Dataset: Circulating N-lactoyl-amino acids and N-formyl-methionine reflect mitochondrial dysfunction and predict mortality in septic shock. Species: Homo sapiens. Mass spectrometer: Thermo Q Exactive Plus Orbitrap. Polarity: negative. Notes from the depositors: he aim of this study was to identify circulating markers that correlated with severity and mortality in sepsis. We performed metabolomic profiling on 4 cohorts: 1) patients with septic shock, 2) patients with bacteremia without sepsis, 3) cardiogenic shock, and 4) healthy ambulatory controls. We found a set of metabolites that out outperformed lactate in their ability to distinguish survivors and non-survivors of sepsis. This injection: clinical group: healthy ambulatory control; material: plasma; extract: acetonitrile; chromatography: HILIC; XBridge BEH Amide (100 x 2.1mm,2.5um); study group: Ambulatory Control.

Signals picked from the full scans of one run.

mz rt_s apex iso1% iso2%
229.048 234 8.6e4 - -
275.036 234 7.5e4 - -
261.001 234 7.3e4 - -
157.037 234 7.2e4 - -
442.142 234 6.9e4 - -
155.866 234 6.9e4 - -
156.043 234 6.2e4 - -
398.104 234 6.1e4 - -
173.057 234 5.7e4 - -
222.991 234 5.6e4 - -
237.066 234 5.5e4 - -
174.077 234 5.2e4 - -
138.890 234 5.2e4 - -
114.934 234 5.0e4 - -
217.011 234 4.9e4 - -
173.093 234 4.9e4 - -
271.041 234 4.8e4 - -
183.016 234 4.5e4 - -
156.878 234 4.4e4 - -
373.102 234 4.4e4 - -
273.092 234 4.3e4 - -
214.997 234 4.3e4 - -
476.183 234 4.1e4 - -
237.003 234 4.0e4 - -
102.038 234 3.9e4 - -
342.078 234 3.7e4 - -
114.031 234 3.7e4 - -
196.843 234 3.0e4 - -
241.145 235 8.6e5 - -
150.887 235 8.3e5 - -
506.113 235 6.3e5 28 -
210.842 235 6.3e5 - -
270.798 235 6.2e5 - -
251.129 235 6.1e5 14 -
266.804 235 5.6e5 - -
208.845 235 4.5e5 - -
525.271 235 4.4e5 26 -
98.967 235 3.6e5 - -
173.004 235 3.0e5 - -
212.840 235 3.0e5 - -
284.775 235 2.9e5 - -
326.760 235 2.8e5 - -
91.030 235 2.2e5 - -
272.795 235 2.1e5 - -
130.957 235 1.9e5 - -
286.772 235 1.9e5 - -
329.923 235 1.9e5 - -
282.778 235 1.7e5 - -
293.176 235 1.4e5 - -
384.718 235 1.3e5 - -
361.223 235 1.3e5 - -
175.001 235 1.3e5 - -
386.715 235 1.3e5 - -
169.834 235 1.3e5 - -
226.816 235 1.1e5 - -
342.734 235 1.1e5 - -
167.837 235 1.1e5 - -
224.819 235 9.4e4 - -
132.954 235 9.1e4 - -
444.674 235 8.6e4 - -
329.153 235 8.4e4 - -
261.088 235 8.3e4 - -
277.978 235 8.2e4 - -
186.077 235 8.1e4 - -
168.858 235 8.0e4 - -
402.690 235 7.9e4 - -
148.991 235 7.7e4 - -
214.837 235 7.5e4 - -
269.051 235 7.0e4 - -
288.769 235 6.9e4 - -
442.677 235 6.9e4 - -
400.692 235 6.8e4 - -
228.813 235 6.5e4 - -
502.633 235 6.4e4 - -
460.648 235 5.7e4 - -
171.139 235 5.3e4 - -
404.687 235 4.6e4 - -
155.046 235 4.4e4 - -
462.645 235 4.2e4 - -
134.047 235 4.2e4 - -
500.636 235 4.2e4 - -
123.056 235 3.7e4 - -
330.919 236 6.6e5 23 39
201.054 236 5.2e5 - -
227.129 236 2.5e5 - -
325.081 236 2.5e5 - -
328.757 236 2.4e5 - -
203.051 236 1.7e5 - -
324.763 236 1.3e5 - -
330.754 236 1.1e5 - -
344.731 236 9.8e4 - -
179.038 236 8.7e4 - -
327.078 236 7.5e4 - -
397.200 236 7.0e4 - -
171.832 236 6.1e4 - -
139.051 236 5.9e4 - -
388.713 236 5.8e4 - -
382.721 236 5.5e4 - -
446.671 236 5.1e4 - -
518.606 236 4.9e4 - -
560.591 236 3.7e4 - -
562.588 236 2.8e4 - -
160.062 238 3.3e5 - -
83.050 238 1.3e5 - -
109.041 238 8.4e4 - -
184.062 238 6.2e4 - -
141.011 238 3.6e4 - -
213.880 238 3.5e4 - -
99.045 239 8.1e5 - -
143.035 239 1.3e5 - -
378.242 239 4.4e4 - -
236.057 239 4.1e4 - -
113.061 239 2.7e4 - -
175.098 240 3.8e5 - -
232.976 240 1.7e5 - -
132.921 240 7.5e4 - -
250.835 240 6.7e4 - -
134.918 240 4.7e4 - -
292.846 240 3.9e4 - -
255.822 240 3.8e4 - -
212.887 240 3.6e4 - -
214.884 240 3.4e4 - -
234.887 240 3.1e4 - -
119.947 242 3.2e5 - -
121.944 242 1.1e5 - -
74.962 242 9.0e4 - -
172.958 242 3.7e4 - -
76.959 242 3.6e4 - -
536.124 242 3.5e4 - -
250.982 242 3.4e4 - -
121.029 243 5.6e5 - -
133.051 243 4.8e5 - -
215.067 243 1.2e5 - -
167.932 243 1.2e5 - -
127.001 243 1.0e5 - -
181.009 243 4.9e4 - -
160.044 243 4.1e4 - -
169.929 243 3.7e4 - -
125.024 243 3.2e4 - -
188.056 244 6.4e5 - -
539.250 244 5.5e5 27 -
263.038 244 3.9e5 - -
319.000 244 3.7e5 - -
285.086 244 3.0e5 - -
443.156 244 2.7e5 - -
320.997 244 2.4e5 - -
239.059 244 2.4e5 - -
303.012 244 2.1e5 - -
116.050 244 1.8e5 - -
378.956 244 1.7e5 - -
376.958 244 1.4e5 - -
436.914 244 9.7e4 - -
137.024 245 7.8e5 - -
147.030 245 2.8e5 - -
277.015 245 2.2e5 - -
146.966 245 1.8e5 - -
487.113 245 1.6e5 - -
262.986 245 1.6e5 - -
156.013 245 9.5e4 - -
263.092 246 8.0e5 - -
171.027 246 7.8e5 - -
288.986 246 4.4e5 - -
291.996 246 3.8e5 - -
359.081 246 3.5e5 - -
270.975 246 3.4e5 - -
367.151 246 3.3e5 - -
335.115 246 2.8e5 - -
424.151 246 2.8e5 - -
361.223 246 2.2e5 - -
93.010 246 1.8e5 - -
195.066 246 1.8e5 - -
402.123 246 1.7e5 - -
277.074 246 1.7e5 - -
273.986 246 1.6e5 - -
307.067 246 1.2e5 - -
343.044 246 9.9e4 - -
115.020 247 8.6e5 - -
147.045 247 6.5e5 - -
174.037 247 6.3e5 - -
71.014 247 5.7e5 - -
227.032 247 5.6e5 - -
74.024 247 5.6e5 - -
222.030 247 5.3e5 - -
356.070 247 5.1e5 - -
328.140 247 5.1e5 - -
217.030 247 4.5e5 - -
246.075 247 4.1e5 - -
603.323 247 3.2e5 - -
196.048 247 2.8e5 - -
427.161 247 2.7e5 - -
130.051 247 2.6e5 - -
114.024 247 2.4e5 - -
343.067 247 2.2e5 - -
146.983 247 2.2e5 - -
647.349 247 2.1e5 - -
280.084 247 1.8e5 - -
92.518 247 1.7e5 - -
89.484 247 1.5e5 - -
235.045 247 1.4e5 - -
88.568 247 1.3e5 - -
221.020 247 1.2e5 - -
154.012 247 7.1e4 - -
93.039 249 6.3e5 - -
118.031 249 5.4e5 - -
559.297 249 5.1e5 - -
323.080 249 2.4e5 - -
399.113 249 1.8e5 - -
92.975 249 1.8e5 - -
217.012 249 1.6e5 - -
287.990 249 1.1e5 - -
413.145 249 1.0e5 - -
138.037 249 9.2e4 - -
151.990 249 7.6e4 - -
103.075 250 7.8e5 - -
185.043 250 7.1e5 - -
515.271 250 6.4e5 35 -
215.054 250 5.8e5 - -
218.064 250 5.4e5 - -
196.082 250 5.2e5 - -
214.077 250 4.5e5 - -
217.080 250 3.6e5 - -
202.068 250 3.5e5 - -
267.109 250 3.4e5 - -
117.056 250 3.2e5 - -
218.049 250 3.1e5 - -
103.029 250 2.5e5 - -
207.087 250 2.2e5 - -
160.040 250 2.2e5 - -
149.993 250 2.2e5 - -
209.067 250 2.0e5 - -
117.034 250 1.7e5 - -
220.022 250 1.5e5 - -
91.555 250 7.8e4 - -
471.245 251 7.0e5 24 -
92.065 251 5.9e5 - -
427.218 252 5.7e5 23 -
92.044 252 3.0e5 - -
229.144 252 9.0e4 - -
143.071 252 8.6e4 - -
247.063 252 7.8e4 - -
158.021 252 5.5e4 - -
221.006 253 2.6e5 - -
114.024 253 1.1e5 - -
132.027 253 1.1e5 - -
331.033 253 9.0e4 - -
199.170 253 7.6e4 - -
334.043 253 7.2e4 - -
272.989 253 5.1e4 - -
116.972 254 4.6e5 - -
208.935 254 4.2e5 - -
129.019 254 3.8e5 - -
133.051 254 3.5e5 - -
158.082 254 2.6e5 - -
116.072 254 2.4e5 - -
190.072 254 1.9e5 - -
99.009 254 1.5e5 - -
174.017 254 1.4e5 - -
294.156 254 1.2e5 - -
252.083 254 1.2e5 - -
159.077 254 9.8e4 - -
133.031 254 8.1e4 - -
294.094 254 7.9e4 - -
162.839 254 7.8e4 - -
196.008 254 7.0e4 - -
339.166 256 7.9e5 - -
212.090 256 5.4e5 8 -
194.906 256 2.6e5 - -
161.082 256 1.3e5 - -
170.080 256 1.3e5 - -
186.077 256 1.2e5 - -
229.048 256 5.9e4 - -
371.105 256 4.9e4 - -
115.003 256 3.4e4 - -
269.055 257 6.6e5 8 37
295.140 257 4.9e5 - -
233.078 257 1.9e5 - -
143.046 257 1.4e5 - -
143.108 257 8.9e4 - -
160.842 257 7.9e4 - -
118.041 257 6.5e4 - -
99.957 257 4.8e4 - -
90.031 257 4.7e4 - -
99.045 257 3.8e4 - -
237.098 258 7.5e5 11 -
91.051 258 5.6e5 - -
297.119 258 4.8e5 14 -
575.170 258 3.9e5 29 -
103.015 258 3.6e5 - -
84.951 258 3.1e5 - -
172.958 258 2.5e5 - -
541.266 258 1.9e5 - -
188.009 258 9.7e4 - -
152.034 258 8.9e4 - -
280.104 258 8.6e4 - -
296.074 258 6.2e4 - -
279.039 258 4.9e4 - -
106.986 258 3.7e4 - -
173.957 258 3.6e4 - -
159.029 258 3.5e4 - -
150.056 258 3.3e4 - -
220.887 258 3.2e4 - -
253.217 258 3.2e4 - -
284.268 258 3.1e4 - -
153.030 259 6.1e5 - -
301.021 259 4.5e5 11 30
265.044 259 4.4e5 - -
217.052 259 2.7e5 - -
220.062 259 2.3e5 - -
306.058 259 2.2e5 - -
487.132 259 1.8e5 - -
253.108 259 1.8e5 - -
325.065 259 1.7e5 - -
327.024 259 1.6e5 - -
271.155 259 1.3e5 - -
244.059 259 1.0e5 - -
509.114 259 1.0e5 - -
201.088 259 9.6e4 - -
231.068 259 9.5e4 - -
175.097 259 9.4e4 - -
347.047 259 9.1e4 - -
109.041 259 8.9e4 - -
328.040 259 8.8e4 - -
383.024 259 7.5e4 - -
216.056 259 7.1e4 - -
363.105 259 7.0e4 - -
325.076 259 6.0e4 - -
219.066 259 5.8e4 - -
385.086 259 5.4e4 - -
183.041 259 4.6e4 - -
110.036 259 4.0e4 - -
358.980 259 3.7e4 - -
223.009 259 3.7e4 - -
251.114 260 3.4e5 - -
427.085 260 2.0e5 - -
227.129 260 1.1e5 - -
449.068 260 1.1e5 - -
384.080 260 8.4e4 - -
327.045 260 5.7e4 - -
234.976 260 4.3e4 - -
383.055 260 4.3e4 - -
139.051 260 2.9e4 - -
254.080 262 3.1e5 - -
242.972 262 1.1e5 - -
256.077 262 9.7e4 - -
175.018 262 8.4e4 - -
267.994 262 6.9e4 - -
281.099 262 6.8e4 - -
298.933 262 5.6e4 - -
347.078 262 5.2e4 - -
186.987 262 4.3e4 - -
300.930 262 3.9e4 - -
553.084 262 3.8e4 - -
527.286 262 3.1e4 - -
90.992 262 2.8e4 - -
140.010 263 8.4e5 - -
240.975 263 3.5e5 - -
389.021 263 3.4e5 - -
139.026 263 3.3e5 - -
97.005 263 2.5e5 - -
184.013 263 2.4e5 - -
96.021 263 2.3e5 - -
204.998 263 1.8e5 - -
265.019 263 1.4e5 - -
539.250 263 1.3e5 30 -
367.039 263 1.3e5 - -
446.980 263 9.9e4 - -
347.022 263 7.4e4 - -
322.978 263 6.7e4 - -
154.062 263 6.2e4 - -
300.952 263 6.0e4 - -
344.959 263 5.5e4 - -
613.359 263 5.0e4 - -
308.983 263 4.6e4 - -
357.109 263 3.2e4 - -
404.981 263 3.1e4 - -
222.013 263 2.8e4 - -
146.046 264 4.6e5 - -
207.087 264 2.1e5 - -
244.094 264 9.5e4 - -
369.004 264 5.6e4 - -
304.016 264 5.4e4 - -
122.000 264 5.0e4 - -
429.025 264 4.6e4 - -
287.001 264 3.8e4 - -
390.987 264 3.0e4 - -
216.088 265 3.5e5 - -
158.082 265 2.8e5 - -
147.066 265 2.4e5 - -
190.072 265 2.0e5 - -
225.113 265 1.3e5 - -
138.023 265 1.1e5 - -
219.077 265 1.0e5 - -
144.030 265 9.4e4 - -
269.139 265 5.6e4 - -
268.991 265 5.3e4 - -
138.988 265 3.3e4 - -
135.045 265 2.8e4 - -
212.090 266 4.8e5 7 -
174.077 266 2.7e5 - -
131.084 266 1.6e5 - -
